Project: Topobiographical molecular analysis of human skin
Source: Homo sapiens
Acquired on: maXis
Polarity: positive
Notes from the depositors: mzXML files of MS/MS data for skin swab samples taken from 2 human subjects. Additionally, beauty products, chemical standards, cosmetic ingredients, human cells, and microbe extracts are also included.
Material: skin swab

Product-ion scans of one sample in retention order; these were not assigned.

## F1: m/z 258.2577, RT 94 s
m/z 95.0841 23 | 101.0595 16 | 103.0753 100 | 104.0806 15 | 109.0995 15 | 115.0772 16 | 117.0905 42 | 125.0956 15 | 125.1337 16 | 129.1012 16 | 131.1044 19 | 132.1003 26 | 149.1344 25 | 159.1396 23 | 169.9889 17 | 177.1616 16 | 187.0623 18 | 187.1666 20 | 201.1832 23 | 215.0267 17 | 219.2123 22 | 227.1698 16.

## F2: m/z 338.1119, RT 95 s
m/z 118.9212 74 | 164.9183 55 | 183.0999 100 | 205.0863 68 | 259.0638 66 | 261.0548 50 | 308.2394 71 | 313.1913 50 | 322.1099 53.

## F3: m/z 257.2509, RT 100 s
m/z 93.0714 49 | 95.0486 36 | 99.8667 29 | 103.0737 100 | 107.0858 42 | 115.1146 34 | 117.0906 71 | 121.0994 48 | 123.0806 29 | 125.0964 48 | 135.1152 76 | 139.1082 69 | 143.1046 29 | 149.1306 35 | 159.1346 58 | 167.1455 41 | 173.1497 28 | 187.1692 40 | 213.9189 36 | 237.0407 35 | 241.2127 29 | 248.0881 28.

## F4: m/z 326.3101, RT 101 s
m/z 95.0858 5 | 98.0688 4 | 103.0769 4 | 107.0835 4 | 111.1153 6 | 113.1308 4 | 123.1194 5 | 125.0915 4 | 139.1100 7 | 143.1083 4 | 157.1655 4 | 167.1469 4 | 167.1752 4 | 215.2000 5 | 243.2299 4 | 267.2655 10 | 268.2667 8 | 285.2775 100 | 286.2792 30 | 287.2871 14 | 303.2899 17 | 304.2935 5.

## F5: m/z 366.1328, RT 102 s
m/z 161.1081 14 | 168.0761 17 | 183.0957 13 | 192.2341 16 | 209.0732 11 | 253.0793 15 | 304.8558 15 | 337.0150 15 | 341.2271 15 | 364.1749 10 | 366.1361 100.

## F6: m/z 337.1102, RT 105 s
m/z 150.0791 45 | 153.0800 48 | 163.0394 50 | 206.0927 100 | 256.2618 52 | 257.2447 32 | 299.2893 45 | 303.2543 66 | 313.2195 52 | 335.1177 59.

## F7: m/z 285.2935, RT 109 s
m/z 89.0597 39 | 95.0837 43 | 103.0761 67 | 117.0887 85 | 121.0981 44 | 131.1045 43 | 135.1160 76 | 136.1212 39 | 159.1382 46 | 164.1556 52 | 171.1183 39 | 171.1401 39 | 177.1443 41 | 187.1668 50 | 201.1849 69 | 209.9837 44 | 226.0563 48 | 229.2129 100 | 240.2315 43 | 243.2317 41 | 246.0534 43 | 269.2692 41.

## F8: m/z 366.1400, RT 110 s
m/z 101.0603 22 | 123.0783 24 | 167.0672 29 | 175.0916 24 | 217.0868 26 | 253.0413 29 | 267.2632 28 | 283.1308 22 | 289.8577 24 | 364.1637 20 | 366.1348 100.

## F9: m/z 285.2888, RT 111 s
m/z 95.0815 39 | 97.1017 34 | 103.0744 100 | 109.1016 40 | 111.0793 63 | 117.0890 98 | 135.1005 42 | 135.1167 55 | 136.1223 37 | 149.1274 64 | 153.1239 51 | 159.1306 35 | 167.1372 67 | 173.1548 49 | 177.1541 42 | 187.1666 59 | 191.1745 33 | 201.1843 48 | 205.1765 35 | 215.2004 49 | 229.2155 33 | 247.2361 41.

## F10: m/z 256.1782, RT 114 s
m/z 101.0563 40 | 103.0743 50 | 107.0884 68 | 117.0907 35 | 123.1180 38 | 127.0850 37 | 132.0179 40 | 136.0783 35 | 139.1136 35 | 164.1173 40 | 171.1326 37 | 173.1534 40 | 187.1677 65 | 191.1764 63 | 197.1272 37 | 214.9974 37 | 219.2048 50 | 228.1333 38 | 237.2149 92 | 239.1498 100 | 239.2371 53 | 248.0815 38.

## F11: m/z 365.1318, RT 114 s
m/z 111.0428 5 | 169.0440 5 | 169.0828 5 | 192.9983 6 | 215.0558 5 | 295.1622 5 | 333.1427 5 | 341.1760 4 | 346.1125 5 | 363.1632 14 | 363.2122 10 | 365.1333 100.

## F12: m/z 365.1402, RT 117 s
m/z 107.0835 6 | 122.0329 4 | 132.1094 4 | 167.0730 3 | 168.0684 6 | 195.1227 6 | 207.0641 6 | 224.0135 6 | 227.1129 4 | 227.8866 5 | 243.0946 5 | 259.0701 5 | 278.9747 4 | 289.2050 6 | 303.1425 6 | 333.1356 10 | 346.1682 5 | 363.1612 17 | 365.1349 100.

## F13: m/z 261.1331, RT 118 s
m/z 113.0565 5 | 114.0865 5 | 125.0958 5 | 132.0796 5 | 141.1032 5 | 143.1178 6 | 183.0352 6 | 193.1226 6 | 207.1040 7 | 216.1095 5 | 238.0731 6 | 244.1174 11 | 246.8399 5 | 261.1295 100.

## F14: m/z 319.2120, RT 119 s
m/z 118.0640 8 | 125.0580 8 | 149.0407 8 | 155.1332 8 | 170.0614 10 | 171.0979 100 | 172.1008 8 | 173.1005 8 | 175.0390 8 | 190.0899 10 | 203.0214 9 | 216.1095 8 | 222.0507 8 | 223.1186 9 | 236.1230 8 | 255.0471 8 | 259.0923 10 | 263.0925 8 | 264.0666 11 | 265.9438 8 | 274.1539 8 | 295.0938 10.

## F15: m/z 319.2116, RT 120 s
m/z 97.0320 4 | 111.0428 3 | 134.0704 4 | 137.0542 3 | 140.1131 3 | 159.0767 4 | 171.0975 100 | 172.1012 15 | 187.1084 3 | 192.0852 3 | 194.0570 4 | 195.1032 3 | 198.0759 4 | 199.0799 3 | 200.0973 3 | 206.0896 4 | 221.1659 3 | 231.0669 3 | 254.1046 3 | 263.0865 5 | 264.0991 3 | 317.1172 3.

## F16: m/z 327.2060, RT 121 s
m/z 95.0848 9 | 109.0950 10 | 110.0728 6 | 111.1150 5 | 117.0939 5 | 125.0971 6 | 133.0868 9 | 134.0980 7 | 137.1322 6 | 141.1600 7 | 145.1179 6 | 149.0990 6 | 177.1128 11 | 191.1660 5 | 227.1992 5 | 267.2682 24 | 280.1599 5 | 285.2771 100 | 286.2822 34 | 287.0350 7 | 303.2870 25 | 310.2566 6.

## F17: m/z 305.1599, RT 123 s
m/z 111.0805 5 | 122.0348 13 | 123.0422 7 | 130.0607 4 | 137.0589 32 | 138.0623 8 | 152.0534 7 | 171.0961 5 | 174.9812 4 | 185.0852 5 | 189.1236 4 | 215.1141 4 | 218.0869 4 | 219.0739 5 | 221.0485 4 | 237.0742 4 | 241.0797 12 | 263.9149 4 | 271.0946 4 | 285.2774 7 | 286.2856 5 | 305.1558 100.

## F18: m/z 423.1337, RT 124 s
m/z 123.0420 28 | 139.0372 31 | 143.0464 9 | 147.0438 11 | 151.0425 6 | 153.0404 6 | 162.9986 6 | 165.0534 6 | 179.0679 7 | 223.0931 15 | 224.0996 6 | 225.1032 19 | 232.9959 6 | 248.1159 6 | 271.0682 7 | 291.0840 100 | 292.0859 11 | 301.0559 6 | 304.0785 6 | 343.9946 8 | 402.9708 6 | 421.2548 7.

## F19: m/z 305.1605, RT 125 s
m/z 94.0413 11 | 122.0347 6 | 136.0713 5 | 137.0588 27 | 138.0595 6 | 143.1225 6 | 150.9423 5 | 152.0606 5 | 163.0392 5 | 187.0593 6 | 187.1654 6 | 193.0949 5 | 205.0929 5 | 211.0754 6 | 241.0764 5 | 245.0737 6 | 247.0804 5 | 265.0949 5 | 273.1073 6 | 281.1171 5 | 283.0504 5 | 305.1565 100.

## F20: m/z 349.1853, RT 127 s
m/z 110.0335 8 | 114.9832 8 | 125.0586 24 | 126.9730 8 | 135.0899 7 | 139.0388 7 | 144.9958 7 | 153.0542 23 | 154.0575 15 | 154.8240 7 | 155.0327 7 | 165.0638 10 | 177.0201 9 | 184.0507 8 | 185.0807 67 | 187.0894 7 | 193.0564 12 | 201.1900 7 | 212.0836 7 | 225.0741 7 | 273.0807 7 | 349.1830 100.

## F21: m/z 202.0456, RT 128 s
m/z 95.0866 9 | 97.9488 7 | 111.0827 6 | 114.9675 6 | 115.0762 11 | 123.0762 25 | 124.0818 6 | 129.9520 7 | 131.0607 20 | 137.0403 11 | 139.0726 11 | 151.0757 7 | 158.0742 6 | 158.1190 19 | 159.0732 12 | 162.0939 7 | 175.0321 11 | 178.9724 8 | 183.1002 8 | 183.9133 6 | 200.2027 17 | 202.0421 100.

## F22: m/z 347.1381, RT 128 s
m/z 110.0359 16 | 125.0573 15 | 139.0350 8 | 145.0511 6 | 153.0537 15 | 154.0605 16 | 170.0538 9 | 171.1057 6 | 175.0366 6 | 176.0665 6 | 185.0795 100 | 186.0827 6 | 193.0497 10 | 202.1501 7 | 242.0626 6 | 252.0874 7 | 299.0727 7 | 300.1912 6 | 319.0202 6 | 327.0869 7 | 328.1965 11 | 345.1513 37.

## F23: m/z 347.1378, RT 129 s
m/z 123.0475 11 | 125.0602 11 | 139.0399 8 | 147.0412 12 | 148.0474 6 | 153.0526 19 | 154.0571 10 | 164.0752 7 | 165.0791 9 | 170.0512 6 | 178.1143 6 | 185.0792 100 | 186.0826 13 | 193.0493 12 | 211.0715 14 | 239.0991 7 | 241.1509 7 | 254.0894 8 | 258.1621 6 | 311.1241 8 | 328.1956 11 | 329.1881 7.

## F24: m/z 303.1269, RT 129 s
m/z 121.0860 11 | 122.0358 29 | 123.0442 10 | 130.0631 9 | 137.0596 100 | 153.0694 12 | 169.0597 11 | 178.1143 11 | 181.0520 11 | 195.0894 10 | 196.1238 11 | 199.0386 10 | 200.1368 11 | 201.1873 10 | 203.1038 11 | 205.0920 11 | 220.0822 10 | 229.2121 11 | 241.0830 16 | 243.0937 10 | 273.1106 15 | 285.2772 41.

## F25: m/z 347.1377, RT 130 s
m/z 95.0104 8 | 108.0526 7 | 110.0358 9 | 111.0421 13 | 119.0490 10 | 124.0441 7 | 125.0595 21 | 127.0379 14 | 135.0470 9 | 139.0358 11 | 153.0538 35 | 154.0609 18 | 163.0723 8 | 171.0975 9 | 178.0823 8 | 181.0796 8 | 185.0800 100 | 186.0812 11 | 193.0467 11 | 211.0730 11 | 248.0534 8 | 294.2339 8.

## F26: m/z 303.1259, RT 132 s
m/z 105.0319 5 | 122.0356 13 | 137.0588 100 | 137.1107 5 | 138.0614 19 | 139.0373 6 | 142.0257 6 | 151.0396 8 | 153.0725 5 | 165.0534 5 | 177.0940 6 | 182.0681 8 | 203.9999 5 | 213.0951 6 | 235.0946 5 | 254.0986 6 | 258.1586 5 | 273.1131 5 | 285.0778 5 | 285.2781 15 | 286.1362 5 | 286.2820 8.

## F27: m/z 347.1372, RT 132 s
m/z 95.0137 4 | 110.0357 6 | 111.0449 4 | 123.0408 4 | 125.0202 4 | 125.0591 22 | 139.0399 10 | 149.0577 4 | 153.0539 12 | 154.0631 12 | 170.0540 7 | 185.0788 100 | 186.0852 11 | 187.0920 7 | 197.0798 7 | 218.0663 4 | 224.0847 4 | 273.0982 4 | 312.1363 4 | 327.0776 4 | 345.1043 5 | 345.1635 5.

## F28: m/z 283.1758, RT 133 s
m/z 91.0577 47 | 95.0853 45 | 98.0943 49 | 103.0735 60 | 107.0847 60 | 117.0896 75 | 121.1008 100 | 131.1077 49 | 135.1174 87 | 143.1069 41 | 153.0724 41 | 157.0035 43 | 163.1493 66 | 166.1331 47 | 167.1417 64 | 173.1659 45 | 191.1741 64 | 215.2044 72 | 229.2106 45 | 231.1423 45 | 241.0487 45 | 248.2350 43.

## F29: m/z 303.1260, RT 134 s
m/z 91.0558 9 | 94.0438 14 | 107.0711 9 | 122.0356 49 | 137.0583 100 | 138.0611 16 | 139.0490 8 | 151.0571 9 | 153.0672 14 | 154.0752 11 | 169.0620 8 | 181.0688 8 | 186.1251 10 | 205.0946 9 | 249.1505 9 | 253.0918 9 | 270.0642 10 | 271.0944 12 | 273.1127 12 | 274.1176 9 | 284.1185 10 | 285.2787 14.

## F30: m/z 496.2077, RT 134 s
m/z 95.0504 8 | 109.0655 8 | 122.0394 9 | 133.0481 8 | 137.0610 8 | 139.0748 10 | 153.0524 17 | 154.0609 7 | 163.0392 7 | 170.0581 10 | 181.0795 7 | 185.0797 100 | 186.0820 13 | 205.0946 8 | 227.0814 17 | 245.0813 7 | 251.1239 13 | 252.0996 7 | 281.0991 20 | 331.0447 9 | 347.1333 12 | 452.7219 9.

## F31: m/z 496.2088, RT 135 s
m/z 125.0583 24 | 153.0539 26 | 154.0642 8 | 157.0807 11 | 167.0723 13 | 169.0673 9 | 170.0562 14 | 177.0861 13 | 178.0584 18 | 185.0788 100 | 209.0794 16 | 227.0902 16 | 228.0909 8 | 235.0763 8 | 251.0874 12 | 259.0819 15 | 263.0882 10 | 281.0997 24 | 299.1100 14 | 308.1972 8 | 317.1183 17 | 395.1272 8.

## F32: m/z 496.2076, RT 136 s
m/z 125.0601 12 | 126.0628 8 | 133.0468 17 | 138.0311 8 | 139.0349 8 | 153.0549 33 | 154.0611 10 | 167.0647 8 | 185.0793 100 | 186.0813 17 | 209.0777 30 | 227.0954 13 | 251.1231 10 | 263.0934 11 | 268.1272 9 | 281.1019 18 | 299.1086 21 | 317.1212 8 | 347.1313 21 | 403.1428 7 | 424.2169 8 | 491.1718 7.

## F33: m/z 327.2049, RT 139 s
m/z 127.1098 6 | 133.0862 21 | 153.1587 10 | 171.1730 7 | 174.0227 7 | 177.1129 14 | 201.1817 10 | 208.0409 6 | 221.1344 9 | 223.2020 6 | 229.2191 13 | 239.1684 7 | 243.2239 7 | 251.1097 6 | 267.2699 9 | 268.2705 7 | 275.1042 7 | 285.2776 100 | 286.2803 27 | 303.2882 10 | 325.1259 6 | 327.2019 19.

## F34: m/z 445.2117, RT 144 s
m/z 132.0544 4 | 152.1097 3 | 165.0202 3 | 165.0815 3 | 167.1089 5 | 185.0904 3 | 189.0988 3 | 193.0871 4 | 199.1105 4 | 207.1313 3 | 212.1210 3 | 213.1095 3 | 217.1215 9 | 229.1205 4 | 235.1242 4 | 247.1313 15 | 259.7070 3 | 265.1425 100 | 266.1459 17 | 267.1410 5 | 275.0797 4 | 283.1540 4.

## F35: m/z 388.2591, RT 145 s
m/z 133.0845 24 | 141.1008 4 | 145.0699 4 | 149.0941 7 | 151.1476 5 | 161.1307 5 | 162.1367 4 | 163.1141 5 | 177.1112 21 | 207.1367 24 | 209.1473 5 | 214.1062 4 | 221.1390 13 | 239.1438 5 | 265.1635 7 | 279.0342 4 | 283.1731 8 | 327.0740 4 | 327.1995 10 | 362.1808 4 | 371.2271 100 | 372.2285 20.

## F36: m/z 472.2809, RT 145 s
m/z 79.0198 6 | 109.0655 8 | 133.0861 14 | 141.0559 8 | 155.0706 12 | 177.1124 12 | 195.1179 11 | 217.1063 9 | 239.1510 11 | 248.1003 7 | 255.1265 7 | 265.1597 7 | 275.1621 7 | 295.0767 7 | 308.1936 9 | 325.0779 7 | 351.2056 7 | 399.0770 7 | 426.7059 7 | 455.2451 100 | 456.2520 31 | 461.6832 7.

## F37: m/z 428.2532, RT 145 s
m/z 99.0418 6 | 110.0686 6 | 111.0439 11 | 127.9875 7 | 133.0904 6 | 155.0717 14 | 170.0925 7 | 184.0721 6 | 187.0947 6 | 193.0867 7 | 201.0489 8 | 217.1022 12 | 219.0155 6 | 229.0584 6 | 244.2168 7 | 261.1270 17 | 265.1414 9 | 279.1438 9 | 287.1485 14 | 328.0599 7 | 411.2189 100 | 412.2242 20.

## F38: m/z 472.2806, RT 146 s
m/z 113.0864 6 | 128.0506 6 | 141.0159 6 | 155.0640 9 | 177.1116 11 | 199.0956 6 | 207.0927 6 | 225.0830 7 | 243.0626 6 | 243.1339 10 | 261.1320 17 | 296.0237 6 | 411.2249 8 | 414.9158 7 | 424.8356 8 | 455.2460 100 | 456.2511 19 | 457.2485 9 | 469.1951 6 | 470.1632 8 | 470.5300 7 | 472.2753 17.

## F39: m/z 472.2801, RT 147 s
m/z 95.0467 7 | 116.0636 7 | 129.0921 8 | 133.0871 15 | 155.0744 7 | 169.0777 7 | 177.1096 7 | 195.1238 12 | 199.0903 7 | 217.1006 11 | 226.1192 7 | 228.1297 7 | 236.0865 7 | 283.1479 12 | 305.1536 9 | 419.2360 8 | 445.7274 7 | 455.2484 100 | 456.2529 44 | 457.2488 8 | 469.1702 12 | 470.1716 13.

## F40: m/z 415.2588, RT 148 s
m/z 133.0853 100 | 134.0897 11 | 156.1453 5 | 170.1211 6 | 177.1116 55 | 221.0713 5 | 221.1351 24 | 223.1538 7 | 240.0591 5 | 253.1869 5 | 264.0862 5 | 265.1592 8 | 289.1677 6 | 309.1811 6 | 327.2029 16 | 352.1902 5 | 371.2305 12 | 372.2336 5 | 389.2491 6 | 396.2228 5 | 400.1186 5 | 413.2130 8.

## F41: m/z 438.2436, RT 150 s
m/z 106.0444 53 | 110.0728 100 | 153.0650 49 | 157.0857 49 | 187.0404 53 | 197.0826 47 | 203.0696 63 | 219.1702 53 | 221.0574 49 | 246.0035 58 | 263.1338 47 | 298.1550 47 | 303.0809 47 | 308.0157 49 | 310.1514 81 | 379.1791 51 | 392.2435 58 | 397.9143 63 | 413.2164 53 | 418.2592 56 | 435.1708 53 | 436.2036 49.

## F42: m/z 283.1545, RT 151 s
m/z 99.9720 29 | 101.0983 30 | 103.0730 51 | 105.0360 33 | 111.0805 78 | 115.0548 30 | 135.1175 32 | 153.0946 34 | 160.1380 28 | 172.0570 30 | 177.1629 46 | 181.1920 29 | 191.1632 35 | 193.1199 30 | 236.0803 42 | 237.0803 30 | 241.0951 29 | 247.1243 33 | 251.0884 41 | 256.0802 29 | 265.1423 37 | 281.1365 100.

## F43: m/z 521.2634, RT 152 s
m/z 97.0222 3 | 98.0570 2 | 120.0839 2 | 211.0993 4 | 219.9937 3 | 221.0743 2 | 251.0939 2 | 258.1525 2 | 268.0752 2 | 275.1195 2 | 281.1324 3 | 321.1381 2 | 343.1055 3 | 354.6685 2 | 386.1839 2 | 460.2751 2 | 471.8853 3 | 473.0694 3 | 498.5020 3 | 498.9887 2 | 519.2268 3 | 521.2563 100.

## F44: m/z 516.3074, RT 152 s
m/z 111.0429 7 | 125.0626 4 | 129.0538 6 | 133.0840 4 | 162.9657 5 | 176.1071 4 | 199.0976 6 | 261.1321 5 | 263.1469 4 | 284.1758 7 | 291.0981 4 | 305.1583 7 | 308.0963 4 | 313.1596 4 | 349.2155 4 | 393.2090 6 | 416.5131 4 | 427.1418 4 | 455.2523 5 | 499.2731 100 | 500.2819 14 | 501.2832 8.

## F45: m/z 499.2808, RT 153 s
m/z 99.0426 14 | 111.0433 20 | 131.0730 16 | 133.0862 27 | 137.0590 43 | 155.0664 15 | 175.0939 22 | 177.1112 52 | 181.0476 16 | 207.0498 12 | 219.1208 17 | 239.1543 18 | 243.1232 17 | 254.1369 15 | 261.1251 21 | 271.0961 35 | 305.1588 32 | 306.1587 14 | 411.2195 21 | 428.2396 15 | 455.2439 38 | 499.2734 100.

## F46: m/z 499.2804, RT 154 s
m/z 133.0835 16 | 137.0581 17 | 151.1004 9 | 155.0703 8 | 173.0784 9 | 177.1102 18 | 195.1144 10 | 211.1119 10 | 225.1171 10 | 243.1224 18 | 255.1262 10 | 261.1300 8 | 271.0930 15 | 272.0973 8 | 273.1114 10 | 287.1494 18 | 305.1562 17 | 349.1833 8 | 453.2010 8 | 455.2474 9 | 497.2564 11 | 499.2752 100.

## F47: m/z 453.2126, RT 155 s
m/z 96.0806 7 | 122.0439 7 | 128.0754 7 | 135.1130 7 | 136.0506 8 | 137.0564 5 | 145.0557 6 | 151.1111 7 | 157.0809 7 | 163.0775 6 | 171.0638 6 | 177.1138 7 | 221.1276 6 | 252.1252 8 | 277.1137 8 | 366.1993 6 | 385.0946 7 | 397.1971 7 | 405.1374 7 | 436.2253 6 | 451.2102 9 | 453.2077 100.

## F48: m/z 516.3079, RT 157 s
m/z 99.0429 4 | 111.0429 4 | 113.0568 4 | 129.0582 3 | 133.0865 4 | 155.0694 9 | 158.1216 3 | 195.1212 5 | 216.0716 3 | 221.1400 4 | 243.1206 5 | 261.1336 8 | 271.1096 4 | 305.1537 7 | 307.1286 3 | 339.1199 3 | 349.1829 3 | 411.2177 9 | 455.2469 3 | 499.2744 100 | 500.2747 31 | 501.2715 10.

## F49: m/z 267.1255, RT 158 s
m/z 109.1002 7 | 115.0518 12 | 116.0603 14 | 131.0489 6 | 141.0686 12 | 144.0527 5 | 145.1012 9 | 159.0779 6 | 177.0994 5 | 187.0748 10 | 189.0517 6 | 189.0865 7 | 205.0851 7 | 209.0773 5 | 213.1106 14 | 217.0868 7 | 229.2151 6 | 231.1151 7 | 247.0980 6 | 249.1103 100 | 250.1169 10 | 265.1431 15.

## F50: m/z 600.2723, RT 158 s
m/z 125.0181 6 | 129.1034 7 | 143.0917 6 | 144.0684 7 | 151.0373 6 | 192.0797 6 | 203.0669 10 | 204.0784 15 | 205.0852 10 | 209.1176 7 | 222.1072 6 | 233.1129 6 | 249.1108 100 | 250.1142 17 | 251.1287 12 | 265.0980 6 | 267.1216 29 | 268.1288 8 | 365.1364 10 | 367.1159 6 | 391.1184 7 | 466.1457 7.

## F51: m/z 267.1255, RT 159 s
m/z 115.0539 11 | 128.0612 20 | 129.0667 16 | 141.0684 10 | 142.0769 7 | 144.0572 9 | 155.0598 6 | 157.0638 8 | 159.0834 7 | 161.0587 6 | 173.0579 7 | 187.0735 8 | 189.0534 6 | 191.1096 7 | 219.1017 6 | 229.1338 6 | 247.1393 7 | 249.1117 100 | 249.1498 6 | 250.1135 13 | 251.1178 6 | 265.1411 10.

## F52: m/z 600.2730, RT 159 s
m/z 131.0904 7 | 159.0793 17 | 160.0952 7 | 167.0673 11 | 174.0709 7 | 180.0858 7 | 187.0744 10 | 189.0913 28 | 193.0963 7 | 199.0716 7 | 211.0367 7 | 219.0968 12 | 234.1264 7 | 249.1104 100 | 250.1155 24 | 255.0822 7 | 264.1249 8 | 267.1228 57 | 268.1232 14 | 269.1341 14 | 396.2308 7 | 436.2210 7.

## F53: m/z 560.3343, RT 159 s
m/z 117.0724 13 | 133.0824 18 | 163.0774 24 | 167.0688 23 | 177.1131 13 | 181.0503 48 | 188.0751 13 | 204.0682 14 | 207.1013 18 | 217.1016 16 | 231.0497 18 | 234.0807 13 | 261.1293 17 | 273.1247 13 | 275.1458 20 | 293.1436 13 | 305.1613 16 | 387.1275 29 | 437.2413 16 | 499.2711 13 | 543.3000 100 | 544.2993 50.

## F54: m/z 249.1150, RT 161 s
m/z 104.0623 3 | 115.0555 6 | 117.0681 3 | 128.0610 7 | 129.0709 8 | 133.1007 3 | 141.0676 7 | 157.0647 4 | 158.0716 4 | 159.0820 5 | 171.0793 3 | 187.0749 5 | 189.0906 5 | 203.0696 4 | 204.0764 5 | 205.0890 5 | 217.1454 4 | 221.1168 4 | 227.1054 5 | 231.1001 5 | 240.1145 3 | 249.1131 100.

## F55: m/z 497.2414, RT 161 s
m/z 115.0513 44 | 133.0832 34 | 145.9694 33 | 151.0369 73 | 154.0629 54 | 169.0461 33 | 181.0849 33 | 185.0804 67 | 206.1153 34 | 249.1223 33 | 262.1093 33 | 266.1417 33 | 279.1335 99 | 297.1516 54 | 305.1730 46 | 313.0990 43 | 315.0657 34 | 315.1667 36 | 316.1628 33 | 321.1374 40 | 455.2571 41 | 495.2389 100.

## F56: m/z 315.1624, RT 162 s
m/z 105.0317 13 | 107.0460 10 | 115.0516 11 | 129.9587 6 | 147.0793 7 | 149.0569 34 | 159.1018 6 | 187.0676 6 | 188.0737 8 | 211.0727 22 | 212.0765 9 | 219.0745 8 | 225.0887 16 | 237.0897 12 | 241.0914 10 | 254.1399 6 | 277.1168 8 | 279.0809 7 | 279.1359 100 | 280.1404 9 | 295.1383 8 | 297.1451 12.

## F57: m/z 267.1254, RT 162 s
m/z 115.0520 9 | 116.0607 3 | 118.0764 3 | 128.0594 7 | 129.0693 6 | 141.0684 9 | 144.0561 7 | 157.0639 5 | 159.0454 3 | 159.0781 5 | 187.0738 6 | 189.0890 3 | 199.0680 3 | 204.0760 6 | 205.0847 4 | 206.0941 3 | 219.0999 6 | 221.1143 5 | 231.0992 6 | 249.1120 100 | 250.1126 20 | 265.1364 4.

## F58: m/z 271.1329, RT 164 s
m/z 107.0526 51 | 111.1182 57 | 113.0250 43 | 133.0868 43 | 145.0226 43 | 145.0699 47 | 163.0290 51 | 175.0960 100 | 185.0634 51 | 193.0452 43 | 205.0804 41 | 211.0683 43 | 224.1264 45 | 229.2151 59 | 233.0672 51 | 237.1081 45 | 238.1129 49 | 245.9629 45 | 251.0847 49 | 252.1470 47 | 269.1212 63 | 269.1455 80.

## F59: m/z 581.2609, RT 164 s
m/z 159.0813 12 | 167.0723 13 | 168.0697 12 | 181.0516 18 | 205.0747 9 | 221.1569 10 | 249.1128 10 | 267.1206 12 | 280.0681 9 | 286.1429 12 | 292.0721 10 | 319.1121 10 | 337.1102 12 | 365.1365 10 | 401.1570 17 | 417.1475 38 | 418.1606 22 | 546.7422 10 | 559.7657 10 | 579.0789 10 | 579.2101 11 | 581.2533 100.

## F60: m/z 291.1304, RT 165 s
m/z 100.9863 9 | 119.0012 9 | 131.0238 9 | 138.0450 9 | 161.0502 12 | 163.0256 9 | 164.0460 9 | 189.0400 14 | 195.1336 9 | 208.1006 9 | 212.0776 11 | 215.0760 9 | 222.1366 9 | 230.1052 13 | 231.0849 9 | 233.0668 11 | 245.0951 11 | 248.0627 11 | 270.1165 9 | 272.1543 11 | 273.1588 11 | 291.1267 100.

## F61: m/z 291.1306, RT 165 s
m/z 103.0526 49 | 127.1141 47 | 128.0528 47 | 138.9013 51 | 139.0466 96 | 166.0510 51 | 185.1175 47 | 186.0871 47 | 188.0551 49 | 190.1255 53 | 208.1066 51 | 233.0700 100 | 238.9020 55 | 245.0888 49 | 247.0929 51 | 255.1487 55 | 257.1438 57 | 261.0769 47 | 271.0584 53 | 273.1343 55 | 283.1408 73 | 289.1720 96.

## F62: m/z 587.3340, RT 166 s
m/z 99.0415 23 | 111.0434 9 | 133.0852 35 | 138.0638 8 | 155.0688 16 | 177.1107 24 | 195.1249 17 | 199.0951 8 | 217.1051 11 | 221.1381 11 | 233.0699 9 | 243.1252 10 | 261.1324 15 | 265.1642 10 | 287.1467 18 | 305.1583 25 | 349.1899 12 | 393.2060 12 | 499.2778 9 | 541.2510 8 | 543.3088 9 | 587.3268 100.

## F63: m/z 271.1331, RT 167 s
m/z 95.0466 37 | 99.0438 40 | 107.0875 31 | 116.0721 38 | 132.0385 31 | 133.0931 34 | 139.0478 31 | 145.0129 51 | 145.0987 31 | 161.0676 34 | 183.0809 53 | 187.0213 31 | 189.0423 76 | 196.0851 35 | 207.0521 76 | 226.0623 46 | 227.1008 34 | 233.0693 100 | 234.1171 34 | 251.0778 57 | 251.2134 37 | 255.1170 32.
